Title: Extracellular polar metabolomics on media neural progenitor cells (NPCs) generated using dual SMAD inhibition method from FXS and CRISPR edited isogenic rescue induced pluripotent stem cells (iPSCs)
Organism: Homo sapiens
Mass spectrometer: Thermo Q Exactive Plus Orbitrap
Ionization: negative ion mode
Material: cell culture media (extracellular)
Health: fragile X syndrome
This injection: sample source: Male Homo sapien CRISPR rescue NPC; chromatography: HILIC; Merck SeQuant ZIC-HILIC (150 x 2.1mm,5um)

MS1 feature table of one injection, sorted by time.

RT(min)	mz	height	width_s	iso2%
0.11	155.045	6.9e4	9	-
0.18	137.046	1.1e5	6	-
0.18	154.061	9.0e4	10	-
0.18	106.044	6.3e4	10	-
0.23	148.039	6.6e4	23	-
0.23	140.071	5.8e4	6	-
0.28	221.060	7.2e4	4	-
0.28	235.953	7.1e4	6	-
0.32	94.003	3.2e5	6	-
0.32	98.035	2.3e5	6	-
0.32	94.040	1.2e5	7	-
0.32	137.046	1.2e5	4	-
0.32	170.046	1.1e5	17	-
0.32	135.038	9.9e4	10	-
0.32	154.061	9.8e4	16	-
0.32	220.084	9.0e4	3	-
0.32	178.073	8.5e4	17	-
0.32	218.104	8.4e4	14	-
0.32	153.066	8.4e4	30	-
0.32	124.059	8.1e4	6	-
0.32	119.043	7.9e4	20	-
0.32	126.030	7.9e4	10	-
0.32	146.046	7.2e4	13	-
0.32	96.044	7.1e4	22	-
0.32	215.068	6.2e4	7	-
0.32	167.045	5.9e4	6	-
0.32	118.008	5.7e4	7	-
0.35	144.019	6.5e4	12	-
0.37	114.935	7.2e4	27	-
0.37	138.055	5.8e4	23	-
0.40	107.037	1.5e5	6	-
0.40	197.082	7.5e4	22	-
0.44	92.974	5.8e4	16	-
0.49	127.039	8.1e4	19	-
0.49	103.998	6.4e4	6	-
0.49	196.909	5.7e4	9	-
0.52	123.030	1.2e5	6	-
0.52	84.019	1.1e5	10	-
0.52	187.073	1.1e5	12	-
0.52	141.029	9.2e4	22	-
0.52	93.044	8.3e4	30	-
0.52	160.070	8.3e4	7	-
0.52	125.071	8.1e4	20	-
0.52	216.052	7.9e4	14	-
0.52	149.082	7.6e4	6	-
0.52	73.016	7.4e4	13	-
0.52	190.061	7.2e4	16	-
0.52	139.014	7.1e4	7	-
0.52	92.013	7.1e4	9	-
0.52	215.093	6.7e4	17	-
0.52	220.084	6.5e4	13	-
0.52	217.073	6.4e4	17	-
0.52	187.098	5.9e4	10	-
0.52	143.070	5.9e4	32	-
0.52	221.104	5.8e4	4	-
0.52	171.077	5.8e4	22	-
0.57	99.925	7.8e4	100	-
0.57	235.953	7.1e4	20	-
0.57	94.982	6.4e4	12	-
0.61	157.013	5.8e4	10	-
0.64	123.066	7.3e4	7	-
0.64	105.018	6.7e4	36	-
0.66	164.115	5.6e4	12	-
0.69	131.035	6.3e5	10	-
0.69	121.028	2.0e5	40	-
0.69	94.976	6.8e4	13	-
0.69	122.054	6.5e4	7	-
0.71	139.974	7.3e4	25	-
0.71	170.081	6.4e4	35	-
0.71	174.961	5.6e4	23	-
0.73	172.070	1.0e5	27	-
0.73	140.071	6.1e4	14	-
0.76	123.901	8.5e4	42	-
0.76	100.998	7.8e4	6	-
0.76	79.029	6.1e4	6	-
0.76	154.061	5.7e4	9	-
0.76	181.061	5.7e4	10	-
0.78	167.045	6.3e4	14	-
0.83	137.046	1.1e5	23	-
0.83	217.073	9.0e4	13	-
0.83	197.083	8.3e4	14	-
0.83	219.088	7.8e4	13	-
0.83	123.030	7.5e4	25	-
0.83	180.041	7.1e4	10	-
0.85	157.013	6.0e4	14	-
0.88	170.046	9.5e4	14	-
0.88	155.045	8.4e4	91	-
0.88	152.038	8.4e4	12	-
0.88	132.039	7.5e4	6	-
0.88	122.054	6.2e4	10	-
0.90	218.104	9.4e4	20	-
0.90	158.054	9.2e4	27	-
0.90	178.073	7.8e4	16	-
0.90	125.071	6.3e4	16	-
0.90	103.998	5.9e4	7	-
0.93	112.984	6.9e5	35	-
0.93	138.055	5.7e4	10	-
0.95	120.995	6.2e5	71	-
0.97	76.003	2.9e5	13	-
0.97	94.003	2.3e5	14	-
0.97	100.998	1.2e5	13	-
0.97	115.014	9.7e4	22	-
0.97	79.029	9.3e4	12	-
0.97	73.016	7.8e4	13	-
0.97	84.019	7.5e4	17	-
0.97	141.029	6.8e4	13	-
0.97	84.044	6.4e4	12	-
0.97	174.041	6.1e4	19	-
0.97	154.050	5.6e4	10	-
1.00	182.046	1.3e5	30	-
1.00	149.054	1.1e5	16	-
1.00	104.024	1.1e5	16	-
1.00	108.032	1.0e5	17	-
1.00	144.019	9.4e4	14	-
1.00	154.061	9.0e4	14	-
1.00	137.071	9.0e4	72	-
1.00	92.032	8.3e4	25	-
1.00	136.014	8.2e4	32	-
1.00	187.073	8.2e4	16	-
1.00	149.071	8.0e4	17	-
1.00	93.044	7.9e4	9	-
1.00	121.059	7.9e4	19	-
1.00	106.036	7.8e4	14	-
1.00	187.098	7.1e4	22	-
1.00	139.014	6.3e4	17	-
1.00	146.046	5.8e4	16	-
1.00	194.057	5.7e4	6	-
1.02	127.003	6.2e4	25	-
1.05	235.953	7.5e4	23	-
1.05	174.961	6.1e4	9	-
1.07	94.982	6.2e4	6	-
1.12	103.002	9.3e4	65	-
1.14	96.044	8.3e4	98	-
1.14	162.959	5.7e4	10	-
1.17	135.066	2.7e5	7	-
1.17	162.078	2.2e5	9	-
1.17	147.030	1.3e5	23	-
1.17	217.073	9.8e4	22	-
1.17	197.082	8.6e4	39	-
1.17	189.041	8.5e4	29	-
1.17	93.045	8.0e4	23	-
1.17	123.066	7.4e4	9	-
1.17	216.052	7.1e4	6	-
1.17	127.039	7.0e4	95	-
1.17	122.054	6.8e4	17	-
1.17	218.104	6.8e4	22	-
1.17	234.099	5.8e4	7	-
1.17	186.041	5.7e4	19	-
1.17	114.935	5.6e4	52	-
1.19	205.073	1.2e5	56	-
1.19	119.043	9.0e4	9	-
1.19	133.991	8.1e4	110	-
1.19	154.061	7.8e4	25	-
1.19	94.976	7.0e4	9	-
1.19	83.032	6.6e4	7	-
1.19	238.085	6.1e4	6	-
1.21	157.013	7.5e4	7	-
1.21	139.974	7.4e4	59	-
1.21	170.081	7.0e4	46	-
1.21	140.071	6.7e4	10	-
1.21	152.038	6.4e4	13	-
1.21	139.039	6.0e4	6	-
1.31	84.019	6.5e4	10	-
1.31	94.982	6.2e4	9	-
1.33	172.070	9.1e4	22	-
1.36	180.077	8.3e4	12	-
1.36	152.038	7.9e4	33	-
1.36	160.070	6.1e4	10	-
1.36	137.046	5.9e4	9	-
1.38	168.049	7.8e4	42	-
1.38	115.029	7.8e4	19	-
1.38	121.059	6.8e4	13	-
1.38	106.036	6.5e4	16	-
1.38	144.019	6.3e4	10	-
1.41	151.061	1.2e5	30	-
1.41	135.038	7.6e4	22	-
1.41	190.062	6.8e4	29	-
1.41	153.066	6.0e4	16	-
1.41	122.054	6.0e4	20	-
1.41	219.088	5.8e4	13	-
1.45	126.027	6.4e4	23	-
1.45	73.016	6.0e4	19	-
1.48	156.066	6.6e4	35	-
1.50	94.040	1.1e5	16	-
1.50	100.998	1.1e5	25	-
1.50	207.012	5.7e4	14	-
1.58	131.035	5.1e5	7	-
1.60	104.024	1.1e5	12	-
1.60	115.014	9.1e4	25	-
1.60	174.041	6.7e4	10	-
1.60	148.039	6.6e4	23	-
1.60	84.044	6.1e4	16	-
1.62	94.976	7.3e4	7	-
1.62	118.926	6.2e4	32	-
1.62	139.039	5.6e4	22	-
1.65	174.961	6.4e4	39	-
1.65	162.959	5.8e4	25	-
1.65	207.012	5.7e4	13	-
1.67	76.003	2.2e5	10	-
1.67	79.956	1.5e5	9	-
